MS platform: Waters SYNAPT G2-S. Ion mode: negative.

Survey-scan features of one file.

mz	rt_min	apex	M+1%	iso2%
388.8756	2.45	2.8e2	-	-
482.8124	2.45	2.8e2	-	-
476.8123	2.45	1.9e2	-	-
534.8117	2.45	1.8e2	-	-
424.8114	2.45	1.3e2	-	-
455.7828	2.45	9.8e1	-	-
261.8516	2.47	4.2e2	-	-
176.9799	2.47	2.4e2	-	-
233.1554	2.47	2.3e2	-	-
371.9049	2.47	2.2e2	-	-
385.8357	2.47	2.1e2	-	-
235.9634	2.47	2.0e2	-	-
143.9384	2.47	1.9e2	-	-
478.7882	2.47	1.8e2	-	-
208.9328	2.47	1.5e2	-	-
375.8484	2.48	4.5e2	-	-
262.8568	2.48	4.3e2	-	-
210.9529	2.48	3.9e2	-	-
342.8221	2.48	3.1e2	-	-
311.1700	2.48	3.0e2	-	-
206.9180	2.48	2.9e2	-	-
350.8613	2.48	2.2e2	-	-
115.9222	2.48	2.0e2	-	-
181.8976	2.48	1.8e2	-	-
242.9450	2.50	4.3e2	-	-
338.8659	2.50	2.6e2	-	-
342.8514	2.50	2.2e2	-	-
278.8528	2.50	1.7e2	-	-
450.8462	2.50	1.7e2	-	-
488.8167	2.50	1.6e2	-	-
408.7891	2.50	1.5e2	-	-
469.7920	2.52	1.7e2	-	-
186.9345	2.52	1.5e2	-	-
396.8398	2.52	1.2e2	-	-
258.9163	2.53	4.9e2	-	-
308.8688	2.53	3.3e2	-	-
324.8665	2.53	2.2e2	-	-
259.8699	2.53	2.1e2	-	-
232.9295	2.53	1.2e2	-	-
241.8839	2.55	6.5e2	-	-
437.8119	2.55	5.5e2	-	-
187.9420	2.55	4.2e2	-	-
183.9124	2.55	3.2e2	-	-
394.8908	2.55	2.8e2	-	-
332.8613	2.55	2.4e2	-	-
168.8919	2.55	2.4e2	-	-
321.8888	2.55	2.0e2	-	-
335.8628	2.55	1.7e2	-	-
522.7793	2.55	1.5e2	-	-
338.8556	2.57	4.6e2	-	-
420.8376	2.57	4.5e2	-	-
340.8560	2.57	2.1e2	-	-
211.9109	2.57	1.7e2	-	-
312.8415	2.57	1.6e2	-	-
486.7665	2.57	1.2e2	-	-
326.9027	2.59	4.4e2	-	-
225.8971	2.59	3.7e2	-	-
237.9325	2.59	2.7e2	-	-
371.8460	2.59	2.3e2	-	-
297.8260	2.59	1.9e2	-	-
237.8955	2.59	1.7e2	-	-
322.8877	2.60	2.3e2	-	-
148.8995	2.60	2.2e2	-	-
316.8680	2.60	1.9e2	-	-
357.8400	2.60	1.8e2	-	-
346.8905	2.62	2.7e2	-	-
309.8721	2.62	1.9e2	-	-
228.9594	2.64	4.8e2	-	-
217.8594	2.64	3.3e2	-	-
472.8282	2.64	3.1e2	-	-
117.9283	2.64	2.9e2	-	-
324.8612	2.64	1.9e2	-	-
371.8554	2.64	1.6e2	-	-
238.9153	2.64	1.5e2	-	-
447.8124	2.64	1.4e2	-	-
182.9222	2.65	4.5e2	-	-
391.8900	2.65	2.8e2	-	-
209.9271	2.65	2.6e2	-	-
196.9209	2.65	1.8e2	-	-
359.8698	2.65	1.8e2	-	-
264.8726	2.67	5.4e2	-	-
231.9312	2.67	5.2e2	-	-
184.9504	2.67	2.9e2	-	-
147.8925	2.67	2.4e2	-	-
182.9532	2.67	2.1e2	-	-
179.9821	2.67	2.0e2	-	-
344.8661	2.67	1.9e2	-	-
157.9308	2.67	1.6e2	-	-
387.8173	2.67	1.5e2	-	-
188.8894	2.67	1.3e2	-	-
263.8689	2.69	6.2e2	-	-
342.8161	2.69	3.8e2	-	-
196.8966	2.69	3.8e2	-	-
212.9291	2.69	2.2e2	-	-
339.2000	2.69	1.8e2	-	-
96.9599	2.71	9.3e2	-	-
453.7886	2.71	5.6e2	-	-
210.9481	2.71	5.3e2	-	-
241.9099	2.71	2.7e2	-	-
468.8211	2.71	2.3e2	-	-
161.9264	2.71	2.2e2	-	-
350.8601	2.71	2.2e2	-	-
218.8694	2.71	1.7e2	-	-
190.8901	2.71	1.2e2	-	-
196.8855	2.73	8.7e2	-	-
338.8611	2.73	5.0e2	-	-
420.8384	2.73	3.9e2	-	-
294.8330	2.73	3.2e2	-	-
404.8502	2.73	3.1e2	-	-
191.9379	2.73	2.5e2	-	-
163.9440	2.73	1.8e2	-	-
408.8248	2.75	5.0e2	-	-
258.9188	2.75	4.4e2	-	-
112.9856	2.75	4.0e2	-	-
207.9763	2.75	3.0e2	-	-
488.7726	2.75	1.4e2	-	-
351.8821	2.75	1.1e2	-	-
162.9838	2.77	4.7e2	-	-
144.9434	2.77	3.6e2	-	-
335.8884	2.77	3.1e2	-	-
342.8239	2.77	2.9e2	-	-
521.7839	2.77	2.6e2	-	-
336.8960	2.77	2.3e2	-	-
152.9792	2.79	4.5e2	-	-
168.8895	2.79	3.7e2	-	-
323.9036	2.79	2.9e2	-	-
132.8675	2.79	2.7e2	-	-
248.9470	2.79	2.1e2	-	-
237.9006	2.79	2.0e2	-	-
145.9418	2.79	2.0e2	-	-
534.8044	2.79	2.0e2	-	-
297.8277	2.80	3.4e2	-	-
309.8589	2.80	2.7e2	-	-
324.8638	2.80	1.9e2	-	-
484.7960	2.80	1.9e2	-	-
330.8851	2.80	1.5e2	-	-
375.8494	2.82	6.1e2	-	-
408.8315	2.82	5.3e2	-	-
217.8635	2.82	4.0e2	-	-
356.8337	2.82	2.5e2	-	-
349.8666	2.82	1.8e2	-	-
207.9171	2.84	1.6e2	-	-
182.8974	2.84	1.4e2	-	-
522.7825	2.84	1.1e2	-	-
315.1974	2.85	2.5e2	-	-
498.7934	2.85	2.3e2	-	-
318.8933	2.85	2.1e2	-	-
248.8989	2.85	1.7e2	-	-
333.2106	2.87	3.4e2	-	-
453.7845	2.87	2.8e2	-	-
182.9551	2.87	2.7e2	-	-
161.8943	2.87	2.3e2	-	-
187.9321	2.87	2.0e2	-	-
290.8985	2.87	1.9e2	-	-
234.9153	2.87	1.8e2	-	-
478.7890	2.87	1.3e2	-	-
187.9400	2.89	3.1e2	-	-
181.8989	2.89	2.7e2	-	-
184.9347	2.89	2.6e2	-	-
407.8186	2.89	2.4e2	-	-
190.8884	2.89	2.3e2	-	-
410.8115	2.89	2.1e2	-	-
104.9279	2.89	2.1e2	-	-
305.8634	2.91	4.2e2	-	-
276.8985	2.91	3.5e2	-	-
566.7741	2.91	2.2e2	-	-
318.8859	2.91	2.1e2	-	-
147.9409	2.92	3.5e2	-	-
233.9352	2.92	3.4e2	-	-
278.8549	2.92	2.8e2	-	-
196.9219	2.92	2.7e2	-	-
335.8627	2.92	1.9e2	-	-
437.8109	2.92	1.6e2	-	-
472.8364	2.94	4.1e2	-	-
204.9935	2.94	3.6e2	-	-
278.9037	2.94	3.3e2	-	-
191.9332	2.94	3.3e2	-	-
186.9302	2.94	2.9e2	-	-
433.8747	2.94	2.8e2	-	-
337.8671	2.94	2.2e2	-	-
205.9365	2.94	2.1e2	-	-
291.8653	2.96	1.9e2	-	-
337.8599	2.96	1.5e2	-	-
320.8949	2.97	5.2e2	-	-
184.9497	2.97	3.6e2	-	-
264.8730	2.97	3.2e2	-	-
492.7818	2.97	2.7e2	-	-
523.7844	2.97	2.1e2	-	-
228.9593	2.97	1.7e2	-	-
245.8584	2.99	2.5e2	-	-
218.8697	2.99	2.5e2	-	-
321.8902	2.99	2.1e2	-	-
351.2204	2.99	1.9e2	-	-
494.7878	2.99	1.8e2	-	-
211.9080	2.99	1.8e2	-	-
276.8948	2.99	1.6e2	-	-
176.9617	2.99	1.3e2	-	-
372.9042	2.99	1.2e2	-	-
212.9164	3.01	4.2e2	-	-
262.8600	3.01	4.0e2	-	-
408.8232	3.01	3.3e2	-	-
365.8925	3.03	4.0e2	-	-
334.8664	3.03	3.8e2	-	-
278.9006	3.03	3.6e2	-	-
309.8697	3.03	3.4e2	-	-
154.9748	3.03	3.1e2	-	-
371.8455	3.03	2.6e2	-	-
115.9205	3.03	2.5e2	-	-
250.9104	3.03	2.5e2	-	-
338.8553	3.03	2.4e2	-	-
183.9147	3.03	1.8e2	-	-
295.9060	3.04	4.0e2	-	-
233.1568	3.04	2.8e2	-	-
206.9191	3.04	2.8e2	-	-
482.8203	3.04	2.4e2	-	-
217.8597	3.04	2.3e2	-	-
436.8196	3.04	1.9e2	-	-
179.9362	3.04	1.6e2	-	-
258.9159	3.07	4.2e2	-	-
342.8262	3.07	3.6e2	-	-
289.8870	3.07	3.4e2	-	-
456.8653	3.07	3.4e2	-	-
340.8539	3.07	2.8e2	-	-
176.9793	3.07	2.0e2	-	-
187.9287	3.07	2.0e2	-	-
375.8463	3.09	6.2e2	-	-
212.9184	3.09	5.6e2	-	-
117.9291	3.09	3.6e2	-	-
394.8960	3.09	3.5e2	-	-
334.8806	3.09	3.1e2	-	-
521.7696	3.09	3.0e2	-	-
180.9126	3.09	3.0e2	-	-
230.9566	3.09	2.9e2	-	-
304.8619	3.09	1.7e2	-	-
341.8235	3.09	1.4e2	-	-
231.9344	3.11	4.9e2	-	-
521.7827	3.12	3.7e2	-	-
164.9290	3.12	3.6e2	-	-
276.8997	3.12	3.1e2	-	-
290.8893	3.12	2.3e2	-	-
498.8004	3.12	2.2e2	-	-
237.9293	3.12	2.1e2	-	-
534.8103	3.14	2.7e2	-	-
342.8368	3.14	2.4e2	-	-
391.8873	3.14	1.6e2	-	-
334.8872	3.16	3.8e2	-	-
158.8937	3.16	2.4e2	-	-
83.0246	3.16	2.3e2	-	-
294.8311	3.16	2.2e2	-	-
394.9010	3.16	2.1e2	-	-
114.9352	3.16	1.7e2	-	-
537.7509	3.16	1.4e2	-	-
192.9315	3.18	3.0e2	-	-
285.9131	3.18	2.4e2	-	-
476.7751	3.18	2.2e2	-	-
310.9333	3.18	1.2e2	-	-
258.9196	3.19	4.3e2	-	-
392.8565	3.19	3.6e2	-	-
396.8386	3.19	2.9e2	-	-
234.9155	3.19	2.3e2	-	-
147.8912	3.19	1.5e2	-	-
136.9105	3.21	4.0e2	-	-
326.9050	3.21	3.8e2	-	-
443.8303	3.21	3.5e2	-	-
350.8619	3.21	3.4e2	-	-
144.9447	3.21	3.4e2	-	-
346.8933	3.21	2.7e2	-	-
250.9058	3.21	2.4e2	-	-
475.8108	3.21	2.0e2	-	-
339.8301	3.23	3.0e2	-	-
321.8734	3.23	2.5e2	-	-
217.8625	3.24	4.2e2	-	-
158.9797	3.24	3.9e2	-	-
469.8323	3.24	2.6e2	-	-
482.8135	3.24	2.5e2	-	-
191.9308	3.24	2.4e2	-	-
184.9347	3.24	1.9e2	-	-
353.8595	3.24	1.4e2	-	-
434.8095	3.24	1.1e2	-	-
521.7781	3.26	4.2e2	-	-
195.9130	3.26	4.1e2	-	-
443.8354	3.26	2.9e2	-	-
472.8449	3.26	2.0e2	-	-
583.7525	3.26	1.2e2	-	-
324.8658	3.28	4.2e2	-	-
164.8959	3.28	2.2e2	-	-
237.9086	3.28	2.2e2	-	-
453.7915	3.30	4.7e2	-	-
242.9450	3.30	4.6e2	-	-
206.9210	3.30	1.9e2	-	-
308.8635	3.31	4.9e2	-	-
166.9128	3.31	2.5e2	-	-
305.8759	3.31	1.6e2	-	-
455.7909	3.31	1.5e2	-	-
136.8626	3.31	1.4e2	-	-
486.7913	3.31	1.3e2	-	-
326.9065	3.33	4.2e2	-	-
334.8829	3.33	2.2e2	-	-
190.8898	3.35	2.3e2	-	-
181.8999	3.35	2.0e2	-	-
336.8972	3.35	1.9e2	-	-
188.9505	3.36	4.7e2	-	-
264.8750	3.36	4.2e2	-	-
285.9099	3.36	3.5e2	-	-
342.8821	3.36	1.5e2	-	-
408.7937	3.36	1.5e2	-	-
339.2027	3.36	1.4e2	-	-
191.9351	3.38	4.7e2	-	-
437.8233	3.38	4.3e2	-	-
278.9042	3.38	3.9e2	-	-
408.8253	3.38	3.3e2	-	-
147.9420	3.38	2.8e2	-	-
184.9515	3.38	2.5e2	-	-
589.7719	3.38	2.2e2	-	-
237.9286	3.38	2.1e2	-	-
379.8274	3.38	1.3e2	-	-
241.9111	3.38	1.2e2	-	-
325.1871	3.41	3.6e2	-	-
192.9299	3.41	3.0e2	-	-
161.8944	3.41	2.9e2	-	-
175.9604	3.41	2.7e2	-	-
205.9348	3.41	2.7e2	-	-
187.9284	3.41	2.0e2	-	-
193.9075	3.41	1.8e2	-	-
100.9344	3.41	1.6e2	-	-
176.9809	3.41	1.6e2	-	-
235.9097	3.41	1.3e2	-	-
472.8373	3.43	6.2e2	-	-
291.8848	3.43	3.7e2	-	-
234.9147	3.43	1.9e2	-	-
210.9508	3.44	7.0e2	-	-
303.8639	3.44	4.0e2	-	-
394.8938	3.44	3.9e2	-	-
323.9039	3.44	3.6e2	-	-
318.8929	3.44	2.3e2	-	-
202.9116	3.44	2.0e2	-	-
193.9114	3.44	1.8e2	-	-
358.8128	3.44	1.7e2	-	-
310.8581	3.44	1.7e2	-	-
186.9315	3.46	3.4e2	-	-
164.9287	3.46	3.0e2	-	-
404.8453	3.46	2.3e2	-	-
482.7953	3.46	2.2e2	-	-
450.8537	3.46	1.6e2	-	-
304.8694	3.48	1.5e2	-	-
248.9474	3.50	2.9e2	-	-
158.8942	3.50	1.9e2	-	-
156.8952	3.51	4.7e2	-	-
521.7728	3.51	4.3e2	-	-
118.9658	3.51	4.0e2	-	-
337.8649	3.51	2.3e2	-	-
103.0153	3.51	2.0e2	-	-
248.9629	3.51	1.8e2	-	-
183.9143	3.51	1.7e2	-	-
352.8618	3.53	6.8e2	-	-
188.9488	3.53	4.3e2	-	-
420.8398	3.53	3.9e2	-	-
350.8652	3.53	2.0e2	-	-
488.8121	3.53	1.8e2	-	-
310.8615	3.53	1.6e2	-	-
404.8509	3.53	1.6e2	-	-
191.9471	3.53	1.6e2	-	-
297.9022	3.53	1.3e2	-	-
338.8590	3.55	4.3e2	-	-
228.9612	3.55	4.1e2	-	-
334.8667	3.55	3.6e2	-	-
326.8438	3.55	2.7e2	-	-
161.9271	3.55	2.3e2	-	-
163.9422	3.56	4.0e2	-	-
150.9835	3.56	3.2e2	-	-
274.8609	3.56	1.4e2	-	-
339.2043	3.56	1.4e2	-	-
326.8354	3.56	1.3e2	-	-
332.8669	3.58	3.9e2	-	-
351.2211	3.58	3.6e2	-	-
236.9285	3.60	5.0e2	-	-
264.8768	3.60	4.1e2	-	-
195.9143	3.60	3.6e2	-	-
237.9090	3.60	2.5e2	-	-
248.9020	3.60	2.4e2	-	-
371.8461	3.60	1.7e2	-	-
420.8444	3.62	4.7e2	-	-
230.9579	3.62	3.9e2	-	-
184.9521	3.62	2.8e2	-	-
505.8076	3.62	2.5e2	-	-
83.0251	3.62	2.1e2	-	-
241.8925	3.62	1.5e2	-	-
222.9866	3.62	1.4e2	-	-
521.7806	3.63	5.0e2	-	-
175.9612	3.63	3.9e2	-	-
335.8935	3.63	3.2e2	-	-
396.8405	3.63	3.0e2	-	-
186.9291	3.63	2.1e2	-	-
318.8998	3.63	1.7e2	-	-
326.9083	3.65	3.5e2	-	-
182.9578	3.65	2.3e2	-	-
324.8678	3.65	2.3e2	-	-
206.9187	3.65	1.8e2	-	-
523.7843	3.65	1.6e2	-	-
100.9535	3.65	1.4e2	-	-
